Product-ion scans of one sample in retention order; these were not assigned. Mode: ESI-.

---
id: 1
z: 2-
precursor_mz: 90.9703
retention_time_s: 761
mass: [74.990,93.000,90.970,59.966,75.961]
h: [999,694,117,100,52]

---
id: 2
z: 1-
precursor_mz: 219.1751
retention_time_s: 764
mass: [219.176,156.075,58.943,100.904,100.939,96.045,80.016,156.091,95.938,106.047,107.895,159.088,70.039]
h: [999,12,11,10,9,8,8,8,7,7,7,7,6]

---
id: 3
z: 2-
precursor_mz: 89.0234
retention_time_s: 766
mass: [89.023,71.013,87.008,75.520,59.013,77.943,82.672,82.543,78.917,69.357,107.884,75.576,82.827,54.128,54.768,78.912,75.605,54.786]
h: [999,17,16,14,12,11,11,10,10,10,10,9,9,9,9,9,9,9]

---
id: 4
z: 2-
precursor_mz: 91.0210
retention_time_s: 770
mass: [74.990,93.000,91.021,59.966,75.961]
h: [999,699,174,117,53]

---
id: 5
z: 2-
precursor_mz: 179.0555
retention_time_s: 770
mass: [179.056,90.985,87.008,161.045,71.013,59.013,117.019,135.012,99.008,159.029,85.028,101.023,141.018,125.023,97.029,177.040,73.028,167.035]
h: [999,755,608,592,143,117,107,100,85,72,70,67,60,58,58,50,49,46]

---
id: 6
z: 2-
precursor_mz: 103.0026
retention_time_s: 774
mass: [59.013,103.003]
h: [999,109]

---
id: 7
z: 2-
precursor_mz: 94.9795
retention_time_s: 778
mass: [76.969,94.980]
h: [999,416]

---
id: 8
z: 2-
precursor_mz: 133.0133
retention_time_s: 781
mass: [115.003,133.013,71.013,72.992,89.023]
h: [999,496,414,132,51]

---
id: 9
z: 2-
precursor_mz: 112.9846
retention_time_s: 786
mass: [68.995,112.985]
h: [999,80]

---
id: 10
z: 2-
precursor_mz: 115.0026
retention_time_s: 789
mass: [71.013,115.002,107.885,133.831,133.842,104.418,73.349,132.742,75.535]
h: [999,124,103,84,67,65,65,64,62]

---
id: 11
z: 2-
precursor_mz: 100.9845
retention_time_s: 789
mass: [56.995,60.992,82.911,82.707,96.239,79.077,90.711,75.675,86.600,69.660,96.232,64.422,86.555,82.713,82.763,75.585,75.654,82.870,67.489,86.880,95.581,61.246]
h: [999,609,66,62,59,58,57,57,56,54,54,54,52,49,49,48,48,47,47,45,45,41]

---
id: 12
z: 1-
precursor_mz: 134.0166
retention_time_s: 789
mass: [116.006,134.017,72.016,71.013,77.948,72.992]
h: [999,485,318,74,45,44]

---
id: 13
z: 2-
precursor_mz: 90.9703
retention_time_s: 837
mass: [74.990,93.000,90.970,59.966]
h: [999,696,147,111]

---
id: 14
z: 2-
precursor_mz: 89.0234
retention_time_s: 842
mass: [89.023,71.012,87.007,96.233,64.420,76.090,76.120,76.022,86.370,76.026,83.236,69.956,66.989,72.991,76.003,77.949,79.457,67.001,82.957,106.871,58.940,72.825,76.012,95.788,66.837,69.695,72.716,93.992]
h: [999,19,15,14,14,12,12,12,12,11,11,11,11,11,10,10,10,10,10,10,10,10,10,10,9,9,9,9]

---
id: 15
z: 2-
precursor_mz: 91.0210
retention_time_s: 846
mass: [74.990,93.000,91.021,59.966,75.961]
h: [999,694,168,106,41]

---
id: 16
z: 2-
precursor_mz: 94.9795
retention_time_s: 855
mass: [76.969,94.980]
h: [999,415]

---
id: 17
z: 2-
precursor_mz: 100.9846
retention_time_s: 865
mass: [56.995,60.992,58.938,86.365,76.078,76.162,83.150,76.092,69.977,76.123,76.020,72.876,83.100,79.516,76.015,72.817,69.792,79.468,91.179,69.650,79.496,72.821,95.825]
h: [999,515,66,64,61,61,59,57,56,56,54,54,53,52,51,49,49,45,45,44,42,42,41]

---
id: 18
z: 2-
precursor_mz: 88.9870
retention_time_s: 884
mass: [60.992,88.987,71.013,75.966,107.894,69.770,87.007,96.239,75.961,75.988,59.013,72.838,91.207,72.790,69.789,79.397,78.430,70.706,76.039,70.021,77.954,64.323,75.844,91.146,79.611,83.290,66.953,79.657]
h: [999,699,216,101,88,88,83,81,77,77,75,74,72,70,69,67,66,66,65,64,64,63,63,62,62,62,60,59]

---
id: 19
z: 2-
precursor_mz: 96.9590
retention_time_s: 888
mass: [96.959,78.958,79.956,78.966,76.969]
h: [999,93,86,40,12]

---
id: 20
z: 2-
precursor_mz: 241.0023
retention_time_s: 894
mass: [241.003,80.964,97.029,115.039,179.002,71.013,69.033]
h: [999,603,152,113,70,52,37]

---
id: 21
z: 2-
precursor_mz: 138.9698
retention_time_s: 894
mass: [94.980,79.956,138.970]
h: [999,676,457]

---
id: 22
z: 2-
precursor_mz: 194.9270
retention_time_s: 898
mass: [96.959]
h: [999]

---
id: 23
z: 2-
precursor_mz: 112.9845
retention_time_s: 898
mass: [68.995,112.984]
h: [999,48]

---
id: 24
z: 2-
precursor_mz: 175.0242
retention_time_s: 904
mass: [157.014,175.024,69.034,87.044,113.024,131.034]
h: [999,202,149,148,78,57]

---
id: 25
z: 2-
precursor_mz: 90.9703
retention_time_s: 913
mass: [74.990,93.000,90.970,59.966]
h: [999,658,150,97]

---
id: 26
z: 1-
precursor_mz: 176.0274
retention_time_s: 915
mass: [158.017,176.028,70.037,88.047,114.027,132.038,69.034,87.044]
h: [999,226,109,103,62,55,51,41]

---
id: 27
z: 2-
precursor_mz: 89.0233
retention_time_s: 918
mass: [89.023,71.013,96.239,107.897,87.008,95.453,58.944,79.045,77.954,75.854,82.917,82.389,82.478,51.681]
h: [999,19,14,12,11,10,10,10,10,9,9,9,8,8]

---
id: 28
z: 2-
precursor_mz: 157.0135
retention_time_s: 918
mass: [69.034,157.014,113.023,90.970,71.013]
h: [999,454,300,175,155]

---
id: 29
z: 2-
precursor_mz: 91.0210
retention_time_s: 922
mass: [74.990,93.000,91.021,59.966,75.961]
h: [999,727,172,105,55]

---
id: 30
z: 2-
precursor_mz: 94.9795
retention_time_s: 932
mass: [76.969,94.980]
h: [999,447]

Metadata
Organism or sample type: Homo sapiens
Acquired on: Thermo Q Exactive HF hybrid Orbitrap
Run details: material: feces; time: infancy; clinical group: not peanut allergic (tolerant); allergic infant: Tolerant infant; chromatography: HILIC; SeQuant ZIC-pHILIC (150 x 2.1 mm,5um)
Data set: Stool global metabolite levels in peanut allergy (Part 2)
